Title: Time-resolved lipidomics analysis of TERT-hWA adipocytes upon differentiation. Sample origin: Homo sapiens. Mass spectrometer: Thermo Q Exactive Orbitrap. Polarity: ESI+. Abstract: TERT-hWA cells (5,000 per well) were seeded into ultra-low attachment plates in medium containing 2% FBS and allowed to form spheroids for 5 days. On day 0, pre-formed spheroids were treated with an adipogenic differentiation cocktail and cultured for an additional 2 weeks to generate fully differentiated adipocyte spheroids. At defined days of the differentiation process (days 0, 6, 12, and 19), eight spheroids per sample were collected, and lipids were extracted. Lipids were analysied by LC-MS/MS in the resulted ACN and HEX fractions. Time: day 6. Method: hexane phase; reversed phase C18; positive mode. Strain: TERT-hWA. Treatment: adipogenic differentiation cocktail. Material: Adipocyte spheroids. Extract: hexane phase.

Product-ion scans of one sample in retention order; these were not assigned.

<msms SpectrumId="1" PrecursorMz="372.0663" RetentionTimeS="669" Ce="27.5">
<Mz>147.066 174.993 98.985 129.055 97.007 90.977 82.946 107.967 101.060 148.069 327.079 171.102 60.082 71.086 111.044 130.058 337.950 356.075 91.058 305.908 312.186 235.050</Mz>
<height>1000 840 806 804 788 593 588 531 502 493 457 407 345 345 323 321 302 279 278 268 263 254</height>
</msms>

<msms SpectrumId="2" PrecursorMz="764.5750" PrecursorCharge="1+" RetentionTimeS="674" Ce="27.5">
<Mz>102.128 60.082</Mz>
<height>1000 54</height>
</msms>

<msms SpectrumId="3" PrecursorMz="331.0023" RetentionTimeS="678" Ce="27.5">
<Mz>98.985 159.042 176.989 174.992 97.009</Mz>
<height>1000 331 141 75 61</height>
</msms>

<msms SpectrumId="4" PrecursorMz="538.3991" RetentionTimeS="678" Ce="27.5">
<Mz>264.269 538.400 282.280 252.269</Mz>
<height>1000 308 163 103</height>
</msms>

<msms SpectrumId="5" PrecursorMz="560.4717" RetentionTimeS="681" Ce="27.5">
<Mz>97.008 269.248 102.128 288.922 201.083 533.186 240.064 373.270 314.257 216.109</Mz>
<height>1000 822 713 601 445 402 347 335 312 308</height>
</msms>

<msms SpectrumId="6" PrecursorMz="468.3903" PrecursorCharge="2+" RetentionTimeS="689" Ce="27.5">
<Mz>133.086 89.060 128.954 283.176 177.112 216.923 66.404 80.949 264.929 97.007 239.150 206.895 66.406 66.413 149.118 66.412 90.977 66.415 66.410 158.964 82.946 153.844 169.653 664.595 197.540 251.896 189.188 66.408</Mz>
<height>1000 818 667 557 379 289 247 242 213 164 146 134 121 117 113 105 103 90 76 71 63 58 53 52 51 51 49 49</height>
</msms>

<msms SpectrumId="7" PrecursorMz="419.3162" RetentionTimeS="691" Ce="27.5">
<Mz>71.086 149.024 57.071 85.102 97.007 164.921 191.071 209.081 80.949 147.998 229.273 224.877 167.034 92.868 314.868 216.093 264.965 236.966 272.941</Mz>
<height>1000 495 427 394 382 113 95 95 81 80 74 69 55 52 50 49 49 48 47</height>
</msms>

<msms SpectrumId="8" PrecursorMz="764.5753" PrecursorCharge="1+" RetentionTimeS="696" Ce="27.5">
<Mz>102.128 60.082</Mz>
<height>1000 43</height>
</msms>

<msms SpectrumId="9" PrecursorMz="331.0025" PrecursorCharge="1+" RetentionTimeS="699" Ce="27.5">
<Mz>98.985 159.042 176.990 97.008 174.993 80.949</Mz>
<height>1000 263 101 59 53 42</height>
</msms>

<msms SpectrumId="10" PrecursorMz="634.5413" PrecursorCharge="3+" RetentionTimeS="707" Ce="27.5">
<Mz>226.952 259.133 315.196 158.964 529.426 362.927 585.488</Mz>
<height>1000 450 422 183 107 104 60</height>
</msms>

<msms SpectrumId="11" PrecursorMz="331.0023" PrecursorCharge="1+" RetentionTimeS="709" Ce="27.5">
<Mz>98.985 159.042 176.990 174.993 80.949</Mz>
<height>1000 243 108 56 47</height>
</msms>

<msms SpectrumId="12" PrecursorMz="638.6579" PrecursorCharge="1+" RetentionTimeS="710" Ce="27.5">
<Mz>102.128</Mz>
<height>1000</height>
</msms>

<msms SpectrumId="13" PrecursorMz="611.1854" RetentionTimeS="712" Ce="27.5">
<Mz>74.097 356.071 65.993 91.058 355.071 239.095 285.011 416.129 286.011 300.063 299.062 167.056 73.047 97.009 65.994 133.105 240.096 299.306 97.006 282.279 345.067 493.542 90.977 75.101 416.036 415.127 212.796 296.003</Mz>
<height>1000 672 651 469 421 388 302 222 203 182 178 162 160 153 147 130 109 103 100 98 90 87 83 79 76 72 72 71</height>
</msms>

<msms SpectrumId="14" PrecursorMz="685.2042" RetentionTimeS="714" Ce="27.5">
<Mz>360.029 359.029 91.058 239.096 225.043 356.071 167.056 73.047 355.070 419.087 133.105 430.091 420.087 240.095 299.062 285.010 209.103 300.062 429.089 226.952 226.043 286.011 216.923 218.920 401.076 149.045 418.997 416.129</Mz>
<height>1000 969 846 526 414 348 328 278 261 254 252 221 203 195 194 181 168 150 132 116 107 94 91 91 88 86 81 78</height>
</msms>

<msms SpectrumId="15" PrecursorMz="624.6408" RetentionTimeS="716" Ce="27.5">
<Mz>88.113 226.952 216.923 158.964 90.977 80.949 282.280 97.008</Mz>
<height>1000 541 514 169 146 90 65 48</height>
</msms>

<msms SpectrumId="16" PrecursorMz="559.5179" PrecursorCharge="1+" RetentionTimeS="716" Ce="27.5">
<Mz>559.519 559.609 559.429 559.446</Mz>
<height>1000 7 7 6</height>
</msms>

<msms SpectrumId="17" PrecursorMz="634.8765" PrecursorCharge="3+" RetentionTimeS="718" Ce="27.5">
<Mz>226.952 158.964 362.927 284.209 259.134 283.206 315.196 285.213</Mz>
<height>1000 166 91 91 68 57 49 40</height>
</msms>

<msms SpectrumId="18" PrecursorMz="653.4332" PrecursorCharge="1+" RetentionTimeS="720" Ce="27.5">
<Mz>653.434 97.006 97.009 158.964 603.176 352.034 602.141 125.023</Mz>
<height>1000 592 359 268 170 158 148 135</height>
</msms>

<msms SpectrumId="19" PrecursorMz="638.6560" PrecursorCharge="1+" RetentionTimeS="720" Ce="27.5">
<Mz>102.128 97.008</Mz>
<height>1000 48</height>
</msms>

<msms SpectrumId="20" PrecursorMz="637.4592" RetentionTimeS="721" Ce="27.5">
<Mz>637.460 97.008 97.005 622.433 229.247 581.244 565.554 113.114 422.338 612.649 513.491 358.370 413.211 389.967 413.400 375.676 57.071 116.858 140.008</Mz>
<height>1000 27 11 9 8 7 7 6 6 6 6 6 6 6 6 6 5 5 5</height>
</msms>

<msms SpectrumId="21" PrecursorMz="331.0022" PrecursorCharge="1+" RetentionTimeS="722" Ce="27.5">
<Mz>98.985 159.042 176.990 174.993 80.949</Mz>
<height>1000 279 133 63 42</height>
</msms>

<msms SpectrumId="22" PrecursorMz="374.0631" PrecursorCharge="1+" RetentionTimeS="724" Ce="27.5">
<Mz>98.985 174.993 97.007 159.042 167.041 371.926 81.071 163.917</Mz>
<height>1000 804 732 334 285 249 241 241</height>
</msms>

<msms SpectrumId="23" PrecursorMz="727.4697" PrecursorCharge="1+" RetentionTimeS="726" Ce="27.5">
<Mz>727.471 65.965 65.963 97.007 712.442</Mz>
<height>1000 17 16 10 8</height>
</msms>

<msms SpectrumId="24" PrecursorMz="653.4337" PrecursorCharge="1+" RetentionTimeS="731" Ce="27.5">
<Mz>97.007 653.433 224.152 236.283 155.958 58.962</Mz>
<height>1000 666 338 324 304 295</height>
</msms>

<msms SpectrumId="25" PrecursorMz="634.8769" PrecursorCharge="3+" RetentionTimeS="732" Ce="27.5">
<Mz>226.952 158.964 362.927 284.209 283.206</Mz>
<height>1000 172 84 59 41</height>
</msms>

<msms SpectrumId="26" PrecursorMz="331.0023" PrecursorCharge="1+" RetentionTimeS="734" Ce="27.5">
<Mz>98.985 159.042 176.990 174.993 97.006 80.949</Mz>
<height>1000 292 140 75 65 51</height>
</msms>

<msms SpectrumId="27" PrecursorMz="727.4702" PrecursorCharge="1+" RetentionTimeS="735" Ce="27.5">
<Mz>727.471 712.442 97.008</Mz>
<height>1000 8 7</height>
</msms>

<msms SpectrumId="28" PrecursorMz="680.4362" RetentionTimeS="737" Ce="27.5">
<Mz>512.247 495.266 551.329 511.244 607.391 456.185 455.181 439.204 65.962 65.964 611.387 663.453 56.916 555.324 57.071</Mz>
<height>1000 668 491 405 287 208 133 85 83 57 56 48 44 43 40</height>
</msms>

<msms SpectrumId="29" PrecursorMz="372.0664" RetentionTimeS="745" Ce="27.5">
<Mz>129.055 174.992 98.985 147.065 107.967 71.086 82.945 90.977 97.006 101.060 171.102 327.079 251.000 60.082 97.009 158.964 130.058 57.071 247.182 108.113</Mz>
<height>1000 931 915 858 666 663 644 641 638 545 524 455 453 402 345 339 332 319 287 264</height>
</msms>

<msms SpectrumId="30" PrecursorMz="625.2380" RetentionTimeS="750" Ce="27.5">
<Mz>239.095 225.043 240.095 226.952 167.056 216.923 299.062 226.043 300.062 91.058 281.142 158.964 209.103 295.104 221.085 296.104 90.977 149.045 80.949 285.101 168.055 370.124 313.114 282.143 286.101 73.047 133.105 227.022</Mz>
<height>1000 616 415 408 318 312 271 208 192 146 141 136 132 120 113 104 98 98 89 77 67 59 59 58 55 50 46 43</height>
</msms>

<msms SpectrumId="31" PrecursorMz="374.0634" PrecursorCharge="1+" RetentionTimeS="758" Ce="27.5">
<Mz>66.071 98.985 66.069 97.006 102.128 159.042 174.993 213.185 314.758 248.277 175.785 118.882</Mz>
<height>1000 444 326 224 180 171 168 155 137 125 108 106</height>
</msms>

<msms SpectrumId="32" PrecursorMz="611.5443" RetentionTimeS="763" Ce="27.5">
<Mz>611.544 91.058 356.071 355.071 97.006 299.062 67.949 285.010 228.777 347.337 97.009 67.947 167.056 286.011 73.047 240.095 300.063 239.096 415.128 299.258 357.068 346.335 133.105 128.954 209.103 509.876 264.929 420.032</Mz>
<height>1000 77 71 62 52 50 40 34 24 24 23 23 23 23 22 22 20 19 18 18 17 17 15 15 14 13 12 12</height>
</msms>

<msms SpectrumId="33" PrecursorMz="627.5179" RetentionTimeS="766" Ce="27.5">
<Mz>239.095 225.043 241.093 240.096 91.058 97.007 227.040 167.056 226.043 300.062 355.070 299.062 356.070 301.059 133.105 158.964 287.097 209.103 101.940 285.102 73.048 302.059 123.118 227.022 295.104 117.037 151.957</Mz>
<height>1000 690 591 534 500 493 454 453 404 348 321 291 286 243 216 203 194 171 156 156 155 139 136 129 129 123 119</height>
</msms>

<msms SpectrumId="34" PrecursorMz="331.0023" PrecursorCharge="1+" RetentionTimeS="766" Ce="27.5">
<Mz>98.985 159.042 176.990 174.993 80.949</Mz>
<height>1000 254 135 71 46</height>
</msms>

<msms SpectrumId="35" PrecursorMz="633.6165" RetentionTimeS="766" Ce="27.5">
<Mz>97.008 97.005 228.935 542.667 216.923 520.650 218.921 90.977 629.996 241.883 494.957 575.686 395.892 251.743 129.916 318.098 185.878 202.049 158.057 65.011 131.004</Mz>
<height>1000 324 242 213 199 193 186 176 175 169 167 164 162 160 159 159 156 152 149 139 131</height>
</msms>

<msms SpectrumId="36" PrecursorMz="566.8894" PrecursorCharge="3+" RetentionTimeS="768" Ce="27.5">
<Mz>226.952 158.964 264.269 362.927</Mz>
<height>1000 183 142 41</height>
</msms>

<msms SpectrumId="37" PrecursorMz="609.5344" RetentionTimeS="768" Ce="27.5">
<Mz>609.535 355.071 239.096 91.058 97.009 282.280 97.006 285.011 299.259 415.127 299.062 345.328 88.076 325.322 222.263 179.040 133.105 373.136 194.074 570.372 225.043 135.082 403.368 263.997 68.097 61.903</Mz>
<height>1000 87 61 45 41 37 35 33 31 26 26 25 20 20 20 20 19 19 18 18 18 17 17 16 15 14</height>
</msms>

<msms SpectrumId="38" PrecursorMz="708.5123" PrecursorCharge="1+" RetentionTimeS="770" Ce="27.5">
<Mz>495.267 551.330 607.392 300.896 611.388 97.007 663.454 555.325 439.205 667.449</Mz>
<height>1000 836 411 125 108 105 103 90 90 74</height>
</msms>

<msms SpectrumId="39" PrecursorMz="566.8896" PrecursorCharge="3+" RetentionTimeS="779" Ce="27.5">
<Mz>226.952 158.964 264.269 362.927</Mz>
<height>1000 180 67 55</height>
</msms>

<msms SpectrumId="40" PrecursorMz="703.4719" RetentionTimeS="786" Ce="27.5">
<Mz>295.170 239.107 57.071 311.164 255.102 535.285 479.223 367.227 296.178 226.952 65.893 351.232 423.161 591.348 97.008 199.039</Mz>
<height>1000 641 380 282 251 231 200 159 147 140 133 96 96 70 48 42</height>
</msms>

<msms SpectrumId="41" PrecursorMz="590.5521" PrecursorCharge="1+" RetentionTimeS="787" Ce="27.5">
<Mz>60.082 97.008 295.169 363.172 89.060</Mz>
<height>1000 134 83 74 48</height>
</msms>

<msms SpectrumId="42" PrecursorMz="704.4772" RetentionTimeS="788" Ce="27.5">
<Mz>295.170 296.173 239.107 57.071 311.165 536.290 255.102 240.110 312.168 480.227 368.231 367.227 97.007 479.223 351.232 256.106 424.163 535.285 592.351 226.952 297.181 352.237 353.245 158.964 423.158</Mz>
<height>1000 723 631 544 315 288 270 258 250 199 141 131 129 120 113 107 92 91 80 80 52 49 47 46 41</height>
</msms>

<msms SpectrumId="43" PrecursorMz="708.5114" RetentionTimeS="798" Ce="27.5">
<Mz>495.267 551.330 607.393 300.895 439.204 97.006 97.009 611.386 663.454 555.323 232.908 368.882 667.448 232.898 57.071 55.030 229.233</Mz>
<height>1000 830 437 174 121 96 82 82 79 79 76 57 57 55 52 50 44</height>
</msms>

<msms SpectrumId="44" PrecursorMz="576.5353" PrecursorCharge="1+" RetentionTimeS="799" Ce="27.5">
<Mz>97.008 149.060 108.017 206.889 437.963 137.956 529.787 107.050 66.082 75.019</Mz>
<height>1000 197 187 183 180 174 168 161 159 152</height>
</msms>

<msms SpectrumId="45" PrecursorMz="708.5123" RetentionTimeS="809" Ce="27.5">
<Mz>495.267 551.329 607.393 66.003 300.896 611.387 663.453 439.204 97.008 232.897 368.883 232.908 66.001 667.449 226.952 216.924 242.926 55.030</Mz>
<height>1000 916 447 269 242 141 125 123 111 107 99 99 89 72 64 58 58 40</height>
</msms>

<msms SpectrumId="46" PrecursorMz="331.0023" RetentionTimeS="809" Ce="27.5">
<Mz>98.985 159.042 176.990 174.993</Mz>
<height>1000 242 111 97</height>
</msms>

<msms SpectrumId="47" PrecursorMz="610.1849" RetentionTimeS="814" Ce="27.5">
<Mz>310.311 282.280 327.337 299.306 281.296 309.327 355.070 565.568 239.096 91.058 285.010 97.007 299.062 415.129 167.056 418.996</Mz>
<height>1000 967 726 673 507 475 261 243 117 112 111 83 76 63 47 42</height>
</msms>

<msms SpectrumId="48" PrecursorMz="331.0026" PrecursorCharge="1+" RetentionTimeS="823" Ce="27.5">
<Mz>98.985 159.042 176.990 174.992</Mz>
<height>1000 228 97 69</height>
</msms>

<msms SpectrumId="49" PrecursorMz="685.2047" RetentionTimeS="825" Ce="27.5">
<Mz>359.029 360.029 91.058 239.095 226.952 167.056 216.924 218.920 225.044 356.072 97.006 355.071 133.105 430.090 420.087 419.086 158.964 285.011 299.063 240.097 209.103 431.314 97.009 429.090 90.977 229.761 73.048 409.333</Mz>
<height>1000 966 680 586 452 339 332 324 320 297 296 261 246 241 213 210 202 195 178 176 175 170 169 146 136 135 132 119</height>
</msms>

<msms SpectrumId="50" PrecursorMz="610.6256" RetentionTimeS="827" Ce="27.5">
<Mz>310.311 282.280 299.306 327.338 309.327 355.071 281.295 91.058 239.095 565.568 299.062 285.010 356.071 415.128 167.056 74.097 97.008 418.995 73.048 133.105 345.069 344.977 412.198</Mz>
<height>1000 879 614 476 465 453 434 333 256 250 247 210 120 115 115 72 67 64 63 50 50 41 40</height>
</msms>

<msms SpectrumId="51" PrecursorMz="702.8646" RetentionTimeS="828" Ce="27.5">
<Mz>226.952 158.964 90.977 239.096 227.040 241.092 133.086 167.056 226.044 225.043 240.097 301.060 362.927 89.060 91.058 97.008</Mz>
<height>1000 223 154 101 93 92 69 66 62 60 56 55 51 47 46 40</height>
</msms>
